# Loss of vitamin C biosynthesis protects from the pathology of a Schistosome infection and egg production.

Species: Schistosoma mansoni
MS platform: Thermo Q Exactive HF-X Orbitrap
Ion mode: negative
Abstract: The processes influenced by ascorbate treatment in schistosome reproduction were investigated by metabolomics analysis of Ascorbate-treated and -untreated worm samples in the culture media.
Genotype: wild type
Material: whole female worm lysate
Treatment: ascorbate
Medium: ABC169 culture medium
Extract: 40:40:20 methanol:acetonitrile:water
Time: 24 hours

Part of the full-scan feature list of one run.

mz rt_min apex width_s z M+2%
350.935 9.11 1.7e5 9 - -
958.664 9.11 1.4e5 9 1 -
412.882 9.11 1.3e5 9 - -
196.951 9.11 1.1e5 10 - -
420.022 9.11 1.1e5 13 - -
959.333 9.11 1.1e5 22 - -
192.958 9.11 1.1e5 8 - -
725.236 9.11 9.6e4 11 - -
439.086 9.11 9.2e4 14 - -
322.045 9.13 1.4e6 10 1 -
178.973 9.13 1.0e6 28 - -
196.895 9.13 3.2e5 10 - -
386.956 9.13 3.2e5 13 - -
426.037 9.13 3.0e5 11 - -
289.116 9.13 2.9e5 9 - -
314.906 9.13 2.9e5 16 - -
198.918 9.13 2.0e5 13 - -
170.997 9.13 2.0e5 25 - -
139.007 9.13 1.9e5 31 - -
137.940 9.13 1.7e5 43 - -
587.183 9.13 1.5e5 21 - -
360.116 9.13 1.5e5 13 - -
656.042 9.13 1.5e5 8 - -
308.058 9.13 1.4e5 11 - -
325.000 9.13 1.4e5 6 - -
328.937 9.13 1.4e5 7 - -
171.066 9.13 1.4e5 33 - -
395.039 9.13 1.4e5 19 - -
80.963 9.13 1.4e5 15 - -
118.951 9.13 1.2e5 16 - -
207.015 9.13 1.2e5 19 - -
545.969 9.13 1.2e5 9 - -
336.888 9.13 1.2e5 21 - -
339.200 9.13 1.1e5 24 - -
297.153 9.13 1.1e5 25 - -
173.082 9.13 9.5e4 92 - -
139.043 9.15 1.1e6 24 - -
96.952 9.15 6.2e5 8 - -
489.042 9.15 6.0e5 9 1 -
73.029 9.15 5.7e5 87 - -
96.960 9.15 3.7e5 15 - -
425.861 9.15 3.6e5 9 - -
96.009 9.15 1.5e5 51 - -
106.507 9.15 1.2e5 11 - -
140.977 9.15 1.1e5 15 - -
102.028 9.15 9.8e4 44 - -
135.050 9.15 9.4e4 57 - -
448.004 9.16 1.0e6 11 1 -
96.987 9.16 6.6e5 16 - -
135.030 9.16 6.3e5 34 - -
508.013 9.16 5.7e5 16 1 16
78.972 9.16 3.1e5 15 - -
78.961 9.16 3.0e5 3 - -
495.183 9.16 1.4e5 7 - -
958.998 9.16 1.3e5 19 - -
190.018 9.16 1.3e5 15 - -
119.032 9.16 9.9e4 24 - -
258.945 9.16 9.8e4 10 - -
347.040 9.18 1.2e6 11 1 -
545.981 9.18 7.7e5 16 1 -
523.999 9.18 6.2e5 10 - -
427.019 9.18 5.2e5 13 - -
112.040 9.18 4.1e5 38 - -
314.880 9.18 2.8e5 11 - -
408.012 9.18 2.7e5 10 - -
561.955 9.18 2.0e5 15 - -
686.052 9.18 1.7e5 9 - -
271.105 9.18 1.2e5 13 - -
166.014 9.18 1.1e5 18 - -
113.061 9.18 1.1e5 35 - -
357.000 9.20 1.2e6 13 - -
463.978 9.20 3.7e5 13 - -
853.053 9.20 3.7e5 9 1 -
416.966 9.20 2.1e5 9 - -
583.937 9.20 1.2e5 23 - -
565.955 9.20 1.1e5 7 - -
240.970 9.20 9.3e4 40 - -
175.025 9.22 1.1e6 9 - -
519.052 9.22 3.1e5 10 - -
213.035 9.22 2.5e5 24 - -
378.981 9.22 2.3e5 17 - -
121.054 9.22 1.4e5 51 - -
394.956 9.22 1.0e5 10 - -
88.025 9.22 9.4e4 33 - -
504.000 9.24 2.8e5 9 - -
567.963 9.24 1.3e5 19 - -
179.035 9.24 1.2e5 7 - -
387.010 9.24 1.1e5 16 - -
252.924 9.26 2.0e5 16 - -
255.309 9.26 1.2e5 51 - -
181.045 9.26 1.1e5 21 - -
401.030 9.28 9.8e4 8 - -
160.025 9.28 9.3e4 28 - -
115.004 9.30 2.0e6 9 - -
316.954 9.30 3.4e5 11 - -
181.014 9.30 2.4e5 15 - -
234.914 9.30 2.0e5 14 - -
443.153 9.30 1.9e5 20 - -
310.998 9.30 1.1e5 5 - -
77.040 9.30 1.1e5 26 - -
